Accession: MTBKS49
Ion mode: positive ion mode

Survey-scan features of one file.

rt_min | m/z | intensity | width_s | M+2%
1.62 | 493.976 | 2.0e2 | 8 | -
1.62 | 211.964 | 1.8e2 | 11 | -
1.66 | 213.963 | 6.2e2 | 12 | -
1.66 | 256.976 | 4.2e2 | 13 | -
1.66 | 228.967 | 2.2e2 | 12 | -
1.67 | 254.989 | 6.0e2 | 12 | -
1.74 | 186.972 | 1.9e2 | 8 | -
1.78 | 332.134 | 2.6e2 | 3 | -
2.00 | 132.101 | 4.4e2 | 5 | -
2.05 | 115.965 | 2.9e2 | 23 | -
2.08 | 100.508 | 1.9e2 | 21 | -
2.13 | 241.934 | 1.7e2 | 2 | -
2.15 | 403.922 | 1.8e2 | 4 | -
2.16 | 243.933 | 6.6e2 | 7 | -
2.16 | 386.930 | 6.3e2 | 5 | 25
2.16 | 245.930 | 5.6e2 | 7 | 33
2.16 | 112.015 | 5.3e2 | 6 | -
2.16 | 292.941 | 3.8e2 | 5 | -
2.16 | 377.931 | 2.8e2 | 5 | -
2.16 | 336.928 | 2.2e2 | 5 | -
2.16 | 231.479 | 1.8e2 | 5 | -
2.16 | 472.934 | 1.7e2 | 2 | -
2.16 | 331.927 | 1.6e2 | 5 | 24
2.16 | 240.930 | 1.6e2 | 4 | -
2.16 | 169.968 | 1.6e2 | 6 | -
2.16 | 338.924 | 1.7e3 | 3 | 58
2.16 | 141.997 | 1.4e3 | 5 | -
2.16 | 384.932 | 1.2e3 | 5 | -
2.16 | 381.926 | 6.8e2 | 5 | -
2.16 | 382.933 | 4.9e2 | 5 | -
2.16 | 142.359 | 4.7e2 | 4 | -
2.16 | 401.926 | 3.8e2 | 5 | -
2.16 | 143.009 | 3.8e2 | 5 | -
2.16 | 240.464 | 3.7e2 | 5 | -
2.16 | 142.769 | 3.5e2 | 4 | -
2.16 | 144.007 | 3.2e2 | 5 | -
2.16 | 142.868 | 3.0e2 | 4 | -
2.16 | 124.982 | 2.9e2 | 5 | -
2.16 | 239.465 | 2.7e2 | 4 | -
2.16 | 342.923 | 2.4e2 | 5 | -
2.16 | 241.463 | 2.0e2 | 5 | -
2.16 | 479.931 | 1.9e2 | 4 | -
2.16 | 142.527 | 1.9e2 | 3 | -
2.16 | 294.938 | 1.8e2 | 5 | -
2.16 | 163.993 | 1.7e2 | 6 | -
2.16 | 286.937 | 1.7e2 | 7 | -
2.16 | 142.623 | 1.6e2 | 4 | -
2.17 | 142.295 | 2.8e2 | 2 | -
2.17 | 374.906 | 2.0e2 | 5 | -
2.17 | 286.932 | 1.9e2 | 5 | -
2.17 | 197.930 | 1.8e2 | 5 | -
2.17 | 383.930 | 1.6e2 | 5 | -
2.18 | 241.937 | 2.0e2 | 4 | -
2.20 | 145.956 | 2.6e2 | 77 | -
2.28 | 146.063 | 1.8e2 | 6 | -
2.29 | 141.960 | 1.8e2 | 27 | -
2.34 | 226.067 | 1.1e3 | 4 | -
2.34 | 209.044 | 3.0e2 | 4 | -
2.34 | 180.066 | 1.9e2 | 3 | -
2.34 | 227.075 | 1.7e2 | 4 | -
2.35 | 210.074 | 2.5e2 | 3 | -
2.49 | 166.085 | 5.9e2 | 4 | -
2.49 | 120.081 | 3.7e2 | 3 | -
2.49 | 241.051 | 3.3e2 | 3 | -
2.59 | 384.114 | 2.8e2 | 3 | -
2.64 | 220.118 | 1.7e2 | 3 | -
2.86 | 353.073 | 5.6e2 | 3 | 44
2.86 | 319.136 | 4.3e2 | 3 | -
2.86 | 335.110 | 3.2e2 | 3 | -
2.86 | 350.065 | 2.4e2 | 4 | -
2.86 | 191.021 | 2.3e2 | 3 | -
2.86 | 135.102 | 2.0e2 | 3 | -
2.92 | 288.001 | 2.3e2 | 3 | -
2.92 | 246.976 | 1.7e2 | 3 | -
2.98 | 158.962 | 1.8e2 | 158 | -
3.05 | 477.980 | 7.4e2 | 5 | 55
3.15 | 188.070 | 4.5e2 | 3 | -
3.15 | 205.098 | 2.7e2 | 3 | -
3.23 | 277.165 | 4.2e2 | 3 | -
3.32 | 550.039 | 2.4e2 | 3 | -
3.32 | 252.109 | 2.4e2 | 3 | -
3.34 | 504.987 | 7.6e2 | 4 | 51
3.34 | 130.065 | 5.1e2 | 5 | -
3.34 | 207.058 | 4.3e2 | 5 | -
3.34 | 369.110 | 2.4e2 | 4 | -
3.42 | 249.087 | 2.5e2 | 3 | -
3.45 | 117.961 | 1.8e2 | 157 | -
3.63 | 115.964 | 3.8e2 | 157 | -
3.68 | 741.226 | 2.2e3 | 3 | 13
3.68 | 595.167 | 7.8e2 | 3 | -
3.68 | 433.112 | 5.6e2 | 2 | -
3.68 | 440.148 | 2.2e2 | 4 | 8
3.68 | 797.150 | 1.6e2 | 3 | 44
3.69 | 197.050 | 2.6e2 | 3 | -
3.81 | 456.152 | 1.7e2 | 3 | -
3.82 | 330.029 | 6.6e2 | 2 | -
3.82 | 332.025 | 3.4e2 | 3 | -
3.86 | 534.997 | 1.0e3 | 3 | 52
3.86 | 319.143 | 3.7e2 | 3 | -
3.86 | 399.119 | 1.2e3 | 3 | 10
3.86 | 160.074 | 9.2e2 | 4 | -
3.86 | 237.067 | 7.9e2 | 4 | -
3.86 | 334.016 | 2.1e2 | 3 | -
3.86 | 532.998 | 1.9e2 | 3 | -
3.86 | 538.993 | 1.8e2 | 4 | 40
3.95 | 207.137 | 5.6e2 | 3 | -
3.95 | 409.183 | 1.7e2 | 2 | -
4.08 | 382.141 | 3.3e2 | 2 | -
4.09 | 337.078 | 1.9e2 | 3 | 42
4.10 | 172.096 | 3.4e2 | 3 | -
4.10 | 554.175 | 2.3e2 | 2 | -
4.14 | 193.047 | 7.5e2 | 4 | -
4.14 | 380.024 | 2.5e2 | 3 | -
4.14 | 231.975 | 1.8e2 | 3 | -
4.19 | 235.629 | 5.1e2 | 2 | -
4.19 | 235.549 | 3.2e2 | 2 | -
4.19 | 237.188 | 2.0e2 | 4 | -
4.20 | 595.164 | 2.1e3 | 3 | 9
4.20 | 433.111 | 2.4e2 | 3 | -
4.21 | 701.182 | 4.7e2 | 2 | -
4.21 | 703.178 | 2.4e2 | 2 | -
4.21 | 381.047 | 2.1e2 | 4 | -
4.21 | 231.050 | 2.0e2 | 3 | -
4.21 | 698.172 | 1.8e2 | 3 | -
4.22 | 379.052 | 4.9e2 | 4 | -
4.22 | 345.116 | 1.9e2 | 3 | -
4.22 | 340.159 | 1.7e2 | 4 | -
4.41 | 383.141 | 1.1e3 | 3 | -
4.41 | 160.045 | 2.3e2 | 3 | -
4.41 | 365.115 | 2.0e2 | 2 | -
4.41 | 206.081 | 1.7e2 | 3 | -
4.49 | 207.138 | 2.8e2 | 4 | -
4.54 | 347.167 | 2.6e2 | 3 | -
4.55 | 579.168 | 3.1e3 | 3 | 8
4.55 | 433.110 | 1.4e3 | 3 | 6
4.55 | 530.058 | 3.3e2 | 3 | 47
4.55 | 676.119 | 2.0e2 | 3 | 40
4.71 | 347.000 | 3.9e2 | 3 | 54
4.74 | 355.116 | 1.8e2 | 6 | -
4.82 | 396.037 | 3.3e2 | 6 | -
4.82 | 807.123 | 1.9e2 | 3 | -
4.82 | 903.139 | 1.7e2 | 3 | -
4.83 | 1077.168 | 2.1e3 | 3 | 57
4.83 | 703.148 | 6.1e2 | 4 | 17
4.83 | 175.037 | 5.3e2 | 5 | -
4.83 | 805.133 | 3.8e2 | 3 | -
4.83 | 319.026 | 3.7e2 | 3 | -
4.83 | 695.148 | 1.7e2 | 2 | -
4.84 | 737.086 | 4.3e3 | 4 | 50
4.84 | 340.075 | 1.2e3 | 4 | -
4.84 | 208.069 | 1.1e3 | 4 | -
4.84 | 647.124 | 1.1e3 | 3 | -
4.84 | 225.073 | 1.0e3 | 3 | -
4.84 | 735.086 | 7.7e2 | 4 | -
4.84 | 341.083 | 6.9e2 | 3 | -
4.84 | 1075.167 | 6.9e2 | 3 | -
4.84 | 207.486 | 6.8e2 | 3 | -
4.84 | 363.066 | 6.6e2 | 3 | -
4.84 | 1417.255 | 6.3e2 | 3 | 67
4.84 | 339.068 | 5.9e2 | 3 | -
4.84 | 323.073 | 5.0e2 | 4 | -
4.84 | 207.409 | 4.8e2 | 3 | -
4.84 | 1070.169 | 3.3e2 | 3 | 29
4.84 | 207.688 | 3.1e2 | 3 | -
4.84 | 208.396 | 3.0e2 | 2 | -
4.84 | 681.160 | 2.7e2 | 3 | -
4.84 | 207.805 | 2.4e2 | 2 | -
4.84 | 1415.246 | 2.2e2 | 3 | -
4.84 | 373.074 | 2.1e2 | 4 | -
4.84 | 226.081 | 1.9e2 | 4 | -
4.84 | 603.064 | 1.8e2 | 4 | 52
4.84 | 208.690 | 1.7e2 | 2 | -
4.84 | 621.072 | 1.6e2 | 4 | -
4.84 | 679.147 | 1.6e2 | 3 | -
4.85 | 438.031 | 5.0e2 | 8 | 48
4.85 | 395.034 | 2.4e2 | 4 | -
4.85 | 325.054 | 2.1e2 | 8 | -
4.85 | 436.023 | 1.8e2 | 5 | -
4.85 | 394.041 | 7.0e2 | 6 | -
4.85 | 353.015 | 4.2e2 | 6 | 53
4.85 | 397.010 | 4.2e2 | 4 | -
4.86 | 231.975 | 3.5e2 | 10 | -
4.86 | 763.161 | 2.3e2 | 3 | -
4.90 | 182.189 | 4.7e2 | 4 | -
4.91 | 737.085 | 5.3e3 | 3 | 48
4.91 | 207.051 | 2.0e3 | 4 | -
4.91 | 397.002 | 1.6e3 | 5 | 50
4.91 | 735.087 | 1.1e3 | 3 | -
4.91 | 730.086 | 6.6e2 | 3 | 24
4.91 | 363.067 | 6.2e2 | 3 | -
4.91 | 358.111 | 4.7e2 | 3 | -
4.91 | 379.041 | 4.1e2 | 3 | -
4.91 | 703.150 | 3.7e2 | 3 | -
4.91 | 734.082 | 3.7e2 | 3 | -
4.91 | 395.008 | 3.5e2 | 4 | -
4.91 | 436.015 | 3.3e2 | 4 | -
4.91 | 531.028 | 3.3e2 | 4 | 42
4.91 | 435.023 | 2.1e2 | 5 | -
4.91 | 207.984 | 1.8e2 | 2 | -
4.91 | 721.062 | 1.7e2 | 2 | 60
